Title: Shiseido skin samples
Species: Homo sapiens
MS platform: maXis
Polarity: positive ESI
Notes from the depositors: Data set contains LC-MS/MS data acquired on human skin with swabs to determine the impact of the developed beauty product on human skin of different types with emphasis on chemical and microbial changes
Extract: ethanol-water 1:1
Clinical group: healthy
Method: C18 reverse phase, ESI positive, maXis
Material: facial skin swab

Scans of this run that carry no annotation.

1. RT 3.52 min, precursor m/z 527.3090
mz=89.0578 int=61 | mz=117.0897 int=31 | mz=131.0758 int=24 | mz=133.0848 int=87 | mz=134.0938 int=47
mz=177.1120 int=52 | mz=254.1432 int=37 | mz=261.1275 int=25 | mz=272.1572 int=28 | mz=379.2026 int=41
mz=443.0088 int=25 | mz=445.6969 int=24 | mz=508.9296 int=28 | mz=527.3075 int=100

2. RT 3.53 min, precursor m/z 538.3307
mz=89.0598 int=65 | mz=102.0686 int=6 | mz=117.0913 int=8 | mz=133.0869 int=100 | mz=155.0985 int=6
mz=175.0964 int=8 | mz=177.1123 int=74 | mz=178.1169 int=7 | mz=199.1272 int=18 | mz=221.1387 int=30
mz=239.1473 int=9 | mz=265.1658 int=6 | mz=283.1766 int=12 | mz=327.2010 int=7

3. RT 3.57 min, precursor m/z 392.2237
mz=89.0601 int=60 | mz=133.0869 int=100 | mz=134.0899 int=8 | mz=155.1003 int=8 | mz=166.0876 int=9
mz=177.1131 int=57 | mz=189.0477 int=8 | mz=221.1386 int=15 | mz=233.0735 int=16 | mz=239.1536 int=12
mz=240.1116 int=10 | mz=251.0792 int=10 | mz=277.0941 int=8 | mz=283.1758 int=12

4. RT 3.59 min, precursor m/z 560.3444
mz=117.1147 int=20 | mz=133.0877 int=100 | mz=177.1139 int=98 | mz=221.1382 int=23 | mz=243.1505 int=41
mz=283.1774 int=27 | mz=294.9138 int=20 | mz=311.1552 int=20 | mz=318.8470 int=21 | mz=401.1984 int=22
mz=440.7553 int=29 | mz=486.5617 int=20 | mz=543.3104 int=24 | mz=557.8859 int=19

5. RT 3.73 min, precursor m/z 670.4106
mz=89.0603 int=27 | mz=133.0867 int=100 | mz=155.0980 int=5 | mz=177.1126 int=47 | mz=199.1252 int=10
mz=221.1389 int=23 | mz=243.1540 int=7 | mz=265.1654 int=11 | mz=283.1774 int=9 | mz=309.1923 int=5
mz=327.1977 int=9 | mz=371.2267 int=6 | mz=397.2441 int=8 | mz=529.3174 int=5

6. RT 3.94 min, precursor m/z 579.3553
mz=89.0604 int=45 | mz=107.0728 int=8 | mz=133.0856 int=100 | mz=134.0896 int=10 | mz=135.0928 int=8
mz=155.1025 int=13 | mz=177.1118 int=59 | mz=199.1280 int=10 | mz=221.1419 int=26 | mz=243.1488 int=12
mz=254.1420 int=8 | mz=265.1647 int=16 | mz=283.1744 int=14 | mz=330.1829 int=8

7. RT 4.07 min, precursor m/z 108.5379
mz=96.0101 int=53 | mz=98.5132 int=100 | mz=99.5331 int=64 | mz=108.5364 int=54

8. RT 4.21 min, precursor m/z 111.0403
mz=79.0191 int=100 | mz=87.0014 int=91 | mz=88.0216 int=71 | mz=97.0286 int=61 | mz=111.0380 int=63

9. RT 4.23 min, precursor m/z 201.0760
mz=102.0911 int=15 | mz=143.9279 int=20 | mz=149.0116 int=10 | mz=159.9430 int=11 | mz=159.9691 int=7
mz=165.1383 int=10 | mz=183.1437 int=3 | mz=201.0745 int=100

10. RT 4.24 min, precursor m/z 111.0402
mz=79.0170 int=100 | mz=87.0028 int=70 | mz=88.0253 int=95 | mz=97.0289 int=66

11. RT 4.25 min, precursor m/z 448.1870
mz=87.0437 int=41 | mz=143.1238 int=35 | mz=177.1135 int=58 | mz=189.0090 int=49 | mz=189.1124 int=46
mz=232.9969 int=43 | mz=233.9991 int=43 | mz=242.9571 int=36 | mz=293.0177 int=42 | mz=362.0883 int=44
mz=391.1724 int=41 | mz=393.2142 int=36 | mz=427.7384 int=37 | mz=448.1817 int=100

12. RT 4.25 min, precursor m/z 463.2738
mz=103.0786 int=25 | mz=132.0784 int=21 | mz=133.0846 int=34 | mz=168.0605 int=18 | mz=177.1099 int=71
mz=202.1209 int=24 | mz=216.1304 int=17 | mz=220.0971 int=21 | mz=246.1387 int=17 | mz=247.1640 int=19
mz=353.9184 int=17 | mz=428.8592 int=27 | mz=460.7995 int=23 | mz=463.2746 int=100

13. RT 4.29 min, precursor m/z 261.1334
mz=203.0757 int=6 | mz=205.9196 int=5 | mz=221.9229 int=2 | mz=240.8483 int=2 | mz=243.0915 int=6
mz=253.1286 int=5 | mz=261.1336 int=100

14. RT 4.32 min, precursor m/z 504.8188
mz=87.0446 int=55 | mz=103.0758 int=100 | mz=117.1022 int=65 | mz=133.0870 int=91 | mz=158.0942 int=77
mz=177.1102 int=69 | mz=177.1659 int=61 | mz=250.9383 int=69 | mz=252.7897 int=56 | mz=367.2346 int=62
mz=385.7507 int=73 | mz=415.2487 int=73 | mz=489.7977 int=59 | mz=503.2967 int=95

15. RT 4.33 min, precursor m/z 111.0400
mz=88.0239 int=89 | mz=89.0280 int=100 | mz=90.8806 int=24 | mz=99.0110 int=45 | mz=100.0347 int=47

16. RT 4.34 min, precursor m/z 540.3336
mz=103.0764 int=78 | mz=117.0910 int=36 | mz=133.0893 int=100 | mz=147.1041 int=58 | mz=158.0946 int=29
mz=177.1134 int=97 | mz=235.1512 int=45 | mz=261.1591 int=37 | mz=478.3210 int=30 | mz=500.0558 int=28
mz=503.3410 int=28 | mz=507.4989 int=31 | mz=509.8352 int=27 | mz=537.3393 int=38

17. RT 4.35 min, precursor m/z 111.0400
mz=79.0159 int=85 | mz=100.0322 int=100

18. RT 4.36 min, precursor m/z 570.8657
mz=103.0745 int=91 | mz=117.1050 int=38 | mz=133.0857 int=100 | mz=147.0990 int=50 | mz=177.1148 int=65
mz=191.1266 int=42 | mz=277.1013 int=39 | mz=298.1787 int=41 | mz=358.1870 int=39 | mz=398.8708 int=48
mz=402.2700 int=39 | mz=476.2480 int=38 | mz=538.6861 int=38 | mz=570.8672 int=88

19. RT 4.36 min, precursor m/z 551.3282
mz=89.0666 int=21 | mz=103.0767 int=34 | mz=133.0857 int=41 | mz=175.0942 int=28 | mz=179.0850 int=18
mz=191.1280 int=20 | mz=268.1520 int=18 | mz=270.1164 int=18 | mz=490.7853 int=21 | mz=519.0134 int=22
mz=523.2811 int=22 | mz=548.8765 int=22 | mz=549.3749 int=25 | mz=551.3269 int=100

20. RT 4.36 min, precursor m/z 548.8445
mz=229.1251 int=43 | mz=279.1894 int=46 | mz=283.1702 int=55 | mz=285.1142 int=42 | mz=288.8990 int=50
mz=294.2053 int=46 | mz=336.2028 int=49 | mz=365.2547 int=52 | mz=415.1342 int=54 | mz=439.1341 int=44
mz=457.1580 int=60 | mz=469.0351 int=42 | mz=546.3412 int=44 | mz=547.2852 int=100

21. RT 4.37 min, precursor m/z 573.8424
mz=103.0762 int=75 | mz=133.0882 int=57 | mz=147.0966 int=26 | mz=151.0819 int=21 | mz=161.1179 int=19
mz=177.1127 int=37 | mz=403.2113 int=19 | mz=465.2222 int=19 | mz=492.8328 int=21 | mz=528.5489 int=19
mz=538.2845 int=20 | mz=570.8488 int=26 | mz=571.3185 int=22 | mz=573.8392 int=100

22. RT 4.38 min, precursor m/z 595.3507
mz=103.0745 int=17 | mz=104.0713 int=8 | mz=117.0900 int=12 | mz=129.0947 int=10 | mz=133.0803 int=17
mz=147.1009 int=16 | mz=248.1391 int=8 | mz=399.2513 int=8 | mz=417.8213 int=8 | mz=454.2926 int=8
mz=592.3361 int=12 | mz=592.8763 int=9 | mz=593.3780 int=8 | mz=595.3506 int=100

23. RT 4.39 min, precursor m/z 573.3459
mz=168.1062 int=71 | mz=189.1323 int=62 | mz=190.1169 int=62 | mz=270.8823 int=82 | mz=312.9115 int=63
mz=315.8635 int=68 | mz=369.0984 int=69 | mz=425.0259 int=60 | mz=427.8261 int=61 | mz=433.1350 int=70
mz=458.2581 int=86 | mz=459.3160 int=68 | mz=516.0145 int=100 | mz=541.0168 int=61

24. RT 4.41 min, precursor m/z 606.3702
mz=103.0839 int=28 | mz=133.0859 int=52 | mz=147.1009 int=100 | mz=184.1149 int=28 | mz=293.9480 int=34
mz=340.1399 int=31 | mz=350.2121 int=33 | mz=419.0817 int=29 | mz=454.3417 int=46 | mz=465.1779 int=30
mz=534.8799 int=27 | mz=544.2001 int=26 | mz=575.4398 int=26 | mz=603.3933 int=29

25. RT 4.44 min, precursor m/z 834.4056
mz=109.1062 int=27 | mz=203.0570 int=32 | mz=303.1461 int=24 | mz=335.1272 int=24 | mz=436.0013 int=23
mz=453.3332 int=69 | mz=454.3460 int=100 | mz=455.3459 int=26 | mz=471.3426 int=46 | mz=484.7175 int=37
mz=509.0907 int=27 | mz=647.3790 int=31 | mz=739.1616 int=28 | mz=831.5186 int=48

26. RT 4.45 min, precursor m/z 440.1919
mz=153.0634 int=34 | mz=186.9878 int=53 | mz=203.0866 int=41 | mz=233.0016 int=65 | mz=251.0087 int=28
mz=284.3016 int=29 | mz=298.8919 int=31 | mz=325.0766 int=28 | mz=342.8440 int=45 | mz=349.0091 int=28
mz=349.2241 int=31 | mz=431.1746 int=59 | mz=431.7072 int=34 | mz=440.1911 int=100

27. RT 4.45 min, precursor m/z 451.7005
mz=177.1265 int=16 | mz=183.0972 int=13 | mz=230.9896 int=12 | mz=232.9977 int=11 | mz=255.1459 int=14
mz=264.1387 int=12 | mz=281.1445 int=12 | mz=293.0172 int=12 | mz=367.0220 int=17 | mz=407.3267 int=14
mz=409.0375 int=12 | mz=440.1882 int=100 | mz=440.6901 int=18 | mz=449.1839 int=14

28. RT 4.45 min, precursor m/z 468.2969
mz=103.0752 int=100 | mz=133.1052 int=32 | mz=147.1041 int=46 | mz=177.1069 int=47 | mz=209.1246 int=37
mz=233.0637 int=33 | mz=274.8917 int=34 | mz=281.1979 int=35 | mz=306.2096 int=33 | mz=315.8433 int=32
mz=316.1623 int=38 | mz=343.8675 int=47 | mz=435.2474 int=38 | mz=466.2936 int=41

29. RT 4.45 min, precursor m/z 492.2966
mz=103.0769 int=30 | mz=133.0849 int=27 | mz=147.1041 int=19 | mz=148.1042 int=8 | mz=161.1207 int=12
mz=177.1126 int=10 | mz=178.1158 int=9 | mz=195.1080 int=9 | mz=235.1537 int=9 | mz=246.1511 int=8
mz=363.2000 int=11 | mz=489.2863 int=16 | mz=489.7938 int=11 | mz=492.2908 int=100

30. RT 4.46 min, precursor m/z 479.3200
mz=103.0744 int=100 | mz=111.0785 int=29 | mz=133.0873 int=25 | mz=147.1015 int=71 | mz=161.1114 int=39
mz=178.1187 int=28 | mz=232.1405 int=34 | mz=235.1277 int=26 | mz=239.1460 int=32 | mz=292.8372 int=28
mz=317.1147 int=29 | mz=420.8170 int=27 | mz=435.1579 int=25 | mz=477.2943 int=30

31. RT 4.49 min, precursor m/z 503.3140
mz=103.0745 int=100 | mz=104.0784 int=24 | mz=117.0892 int=36 | mz=133.0869 int=22 | mz=177.1169 int=37
mz=191.1273 int=35 | mz=205.1440 int=20 | mz=275.1214 int=30 | mz=279.1748 int=29 | mz=285.1809 int=21
mz=351.2039 int=24 | mz=437.0100 int=22 | mz=499.3061 int=22 | mz=503.3133 int=23

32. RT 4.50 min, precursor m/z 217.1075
mz=173.0552 int=9 | mz=177.0339 int=9 | mz=195.0446 int=7 | mz=198.9654 int=8 | mz=208.9338 int=9
mz=217.1063 int=100

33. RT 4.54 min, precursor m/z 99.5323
mz=88.0255 int=100 | mz=90.5254 int=71 | mz=91.5308 int=28 | mz=96.5043 int=22 | mz=97.0288 int=62
mz=99.5313 int=91

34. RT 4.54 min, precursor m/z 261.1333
mz=119.0426 int=4 | mz=176.9676 int=4 | mz=188.8265 int=4 | mz=191.0376 int=4 | mz=202.1078 int=4
mz=209.1593 int=3 | mz=222.0583 int=5 | mz=226.9321 int=4 | mz=230.9310 int=7 | mz=240.1156 int=6
mz=242.9809 int=4 | mz=261.1316 int=100

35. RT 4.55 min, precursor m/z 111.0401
mz=90.5249 int=100 | mz=91.0308 int=21 | mz=97.9560 int=30 | mz=99.5318 int=65 | mz=101.0261 int=18
mz=101.6271 int=16

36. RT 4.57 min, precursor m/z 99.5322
mz=78.9958 int=12 | mz=97.0271 int=100

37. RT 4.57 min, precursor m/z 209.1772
mz=85.1015 int=83 | mz=86.1045 int=21 | mz=97.0756 int=23 | mz=114.0723 int=19 | mz=114.1035 int=87
mz=128.0744 int=29 | mz=144.1015 int=100 | mz=146.1198 int=27 | mz=158.0941 int=52 | mz=169.0667 int=27
mz=172.0963 int=21 | mz=188.1462 int=23 | mz=189.1239 int=38 | mz=190.1070 int=89

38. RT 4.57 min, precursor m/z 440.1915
mz=103.0777 int=55 | mz=177.0611 int=50 | mz=232.9991 int=41 | mz=275.8681 int=43 | mz=280.0994 int=49
mz=290.8944 int=57 | mz=314.2160 int=47 | mz=349.0154 int=48 | mz=379.2888 int=46 | mz=409.0418 int=73
mz=409.9919 int=46 | mz=422.3443 int=66 | mz=431.1833 int=60 | mz=437.9149 int=100

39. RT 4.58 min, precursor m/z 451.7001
mz=89.0630 int=31 | mz=103.0810 int=33 | mz=133.0870 int=59 | mz=177.1152 int=34 | mz=205.0043 int=25
mz=219.1061 int=28 | mz=235.1667 int=27 | mz=246.9809 int=23 | mz=264.1695 int=28 | mz=303.1770 int=33
mz=349.0039 int=27 | mz=431.6839 int=36 | mz=440.1866 int=52 | mz=440.6885 int=100

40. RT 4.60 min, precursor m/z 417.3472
mz=141.0701 int=17 | mz=153.1320 int=16 | mz=177.1196 int=24 | mz=199.0262 int=15 | mz=227.1781 int=15
mz=279.1396 int=17 | mz=303.1555 int=20 | mz=335.8590 int=16 | mz=353.1820 int=15 | mz=360.3760 int=19
mz=365.8528 int=17 | mz=368.8816 int=18 | mz=386.4248 int=19 | mz=417.3474 int=100

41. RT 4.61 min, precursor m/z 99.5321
mz=79.0182 int=54 | mz=79.0773 int=14 | mz=80.9933 int=100

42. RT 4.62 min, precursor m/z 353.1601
mz=122.1231 int=6 | mz=125.0880 int=9 | mz=241.9415 int=5 | mz=267.1217 int=5 | mz=272.8903 int=7
mz=316.2165 int=5 | mz=335.1824 int=8 | mz=348.9022 int=7 | mz=351.2331 int=9 | mz=353.1578 int=100

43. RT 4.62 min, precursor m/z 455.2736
mz=103.0752 int=11 | mz=119.0843 int=12 | mz=133.0873 int=29 | mz=147.1053 int=32 | mz=177.1423 int=12
mz=207.0561 int=13 | mz=315.8146 int=12 | mz=329.8914 int=11 | mz=336.6982 int=11 | mz=360.3698 int=12
mz=387.8647 int=11 | mz=439.2460 int=14 | mz=452.7827 int=18 | mz=455.2728 int=100

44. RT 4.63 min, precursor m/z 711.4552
mz=167.0700 int=17 | mz=181.1216 int=14 | mz=227.1254 int=13 | mz=231.1303 int=14 | mz=277.1375 int=16
mz=365.2697 int=24 | mz=401.0173 int=14 | mz=404.8004 int=13 | mz=507.9471 int=13 | mz=522.7971 int=14
mz=587.9006 int=16 | mz=604.2733 int=13 | mz=643.9421 int=13 | mz=711.4521 int=100

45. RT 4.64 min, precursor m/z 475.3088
mz=89.0615 int=19 | mz=103.0753 int=100 | mz=117.0910 int=76 | mz=129.0937 int=31 | mz=131.1088 int=19
mz=147.1025 int=62 | mz=161.1244 int=50 | mz=169.0825 int=20 | mz=177.1182 int=18 | mz=180.1053 int=19
mz=191.1261 int=38 | mz=195.1126 int=19 | mz=291.1565 int=18 | mz=407.2293 int=22

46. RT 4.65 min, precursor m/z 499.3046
mz=89.0627 int=9 | mz=103.0749 int=31 | mz=117.0910 int=15 | mz=133.0820 int=8 | mz=147.0999 int=12
mz=191.1270 int=13 | mz=199.0939 int=7 | mz=205.1406 int=7 | mz=387.2382 int=7 | mz=429.8380 int=7
mz=496.2857 int=7 | mz=496.7901 int=14 | mz=497.2837 int=9 | mz=499.3051 int=100

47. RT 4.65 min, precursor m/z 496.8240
mz=89.0616 int=27 | mz=103.0746 int=100 | mz=117.0917 int=37 | mz=133.0871 int=39 | mz=147.1028 int=50
mz=171.1011 int=20 | mz=173.0998 int=17 | mz=177.1111 int=32 | mz=191.1254 int=26 | mz=205.1377 int=18
mz=221.1308 int=21 | mz=373.2075 int=18 | mz=399.2621 int=17 | mz=419.2419 int=18

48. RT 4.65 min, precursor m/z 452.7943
mz=113.0955 int=100 | mz=117.0873 int=61 | mz=167.1096 int=66 | mz=169.1222 int=59 | mz=177.1080 int=67
mz=177.1376 int=57 | mz=253.1644 int=86 | mz=258.1830 int=62 | mz=282.2519 int=68 | mz=312.2144 int=53
mz=318.9166 int=57 | mz=338.8903 int=52 | mz=440.1846 int=90 | mz=450.3387 int=62

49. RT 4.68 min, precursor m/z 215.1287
mz=105.0562 int=100 | mz=106.0576 int=22 | mz=123.0686 int=23 | mz=167.9534 int=9 | mz=215.1312 int=10

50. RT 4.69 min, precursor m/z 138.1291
mz=82.0622 int=14 | mz=83.0755 int=24 | mz=84.9597 int=34 | mz=93.0765 int=16 | mz=96.0843 int=14
mz=102.9706 int=82 | mz=105.0689 int=14 | mz=120.9767 int=27 | mz=129.0630 int=19 | mz=134.9409 int=11
mz=138.1309 int=100

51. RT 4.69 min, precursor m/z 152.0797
mz=143.0682 int=43 | mz=150.0794 int=67 | mz=150.1024 int=50 | mz=152.0798 int=100

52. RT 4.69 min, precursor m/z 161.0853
mz=97.9664 int=49 | mz=126.0157 int=36 | mz=131.8447 int=6 | mz=138.9932 int=31 | mz=141.9695 int=65
mz=143.9155 int=28 | mz=143.9971 int=100 | mz=156.1335 int=48

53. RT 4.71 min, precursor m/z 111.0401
mz=74.9746 int=71 | mz=79.0159 int=76 | mz=87.0044 int=92 | mz=88.0248 int=44 | mz=91.0255 int=92
mz=96.0064 int=55 | mz=97.0299 int=100 | mz=99.0167 int=73 | mz=100.0313 int=67

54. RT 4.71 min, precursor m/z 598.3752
mz=103.0760 int=81 | mz=117.0914 int=100 | mz=133.0861 int=68 | mz=147.1020 int=73 | mz=161.1177 int=33
mz=173.1079 int=19 | mz=177.1096 int=45 | mz=187.1192 int=25 | mz=191.1247 int=30 | mz=205.1475 int=33
mz=246.1485 int=17 | mz=311.2061 int=17 | mz=596.3254 int=27 | mz=596.8432 int=18

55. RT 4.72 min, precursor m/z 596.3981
mz=89.0590 int=70 | mz=103.0762 int=100 | mz=104.0765 int=25 | mz=117.0900 int=62 | mz=133.0844 int=48
mz=147.1011 int=51 | mz=175.1362 int=22 | mz=177.1123 int=84 | mz=191.1305 int=54 | mz=209.1383 int=28
mz=385.9754 int=22 | mz=587.5217 int=28 | mz=593.3521 int=26 | mz=594.3668 int=30

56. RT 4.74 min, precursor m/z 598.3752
mz=103.0721 int=97 | mz=104.0784 int=91 | mz=117.0917 int=62 | mz=147.1027 int=100 | mz=195.1118 int=50
mz=210.1166 int=52 | mz=227.1279 int=50 | mz=313.2105 int=53 | mz=350.8646 int=47 | mz=383.1921 int=47
mz=444.3596 int=62 | mz=502.2796 int=60 | mz=527.9594 int=49 | mz=596.3229 int=63

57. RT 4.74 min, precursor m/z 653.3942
mz=103.0753 int=55 | mz=104.0811 int=74 | mz=133.0867 int=100 | mz=147.1322 int=53 | mz=167.0698 int=53
mz=287.1813 int=55 | mz=366.6727 int=52 | mz=423.4390 int=49 | mz=435.2354 int=52 | mz=465.0247 int=54
mz=593.7502 int=58 | mz=617.5046 int=53 | mz=650.8867 int=97 | mz=651.4093 int=97

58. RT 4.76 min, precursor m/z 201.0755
mz=144.9817 int=4 | mz=183.1261 int=6 | mz=201.0728 int=100

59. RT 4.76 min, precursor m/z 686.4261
mz=103.0738 int=89 | mz=117.0918 int=65 | mz=147.1029 int=100 | mz=177.1319 int=29 | mz=195.1078 int=28
mz=221.1351 int=35 | mz=287.6880 int=29 | mz=317.2349 int=30 | mz=398.4544 int=30 | mz=483.2389 int=31
mz=540.8654 int=28 | mz=549.7112 int=29 | mz=596.7685 int=32 | mz=684.3744 int=31

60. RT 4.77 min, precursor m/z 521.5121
mz=89.0605 int=47 | mz=103.0782 int=28 | mz=117.0890 int=28 | mz=133.0885 int=40 | mz=147.1075 int=25
mz=177.1122 int=55 | mz=212.1336 int=20 | mz=297.1758 int=32 | mz=309.1905 int=20 | mz=381.3537 int=24
mz=427.3548 int=20 | mz=498.4915 int=84 | mz=507.4975 int=100 | mz=519.3248 int=73
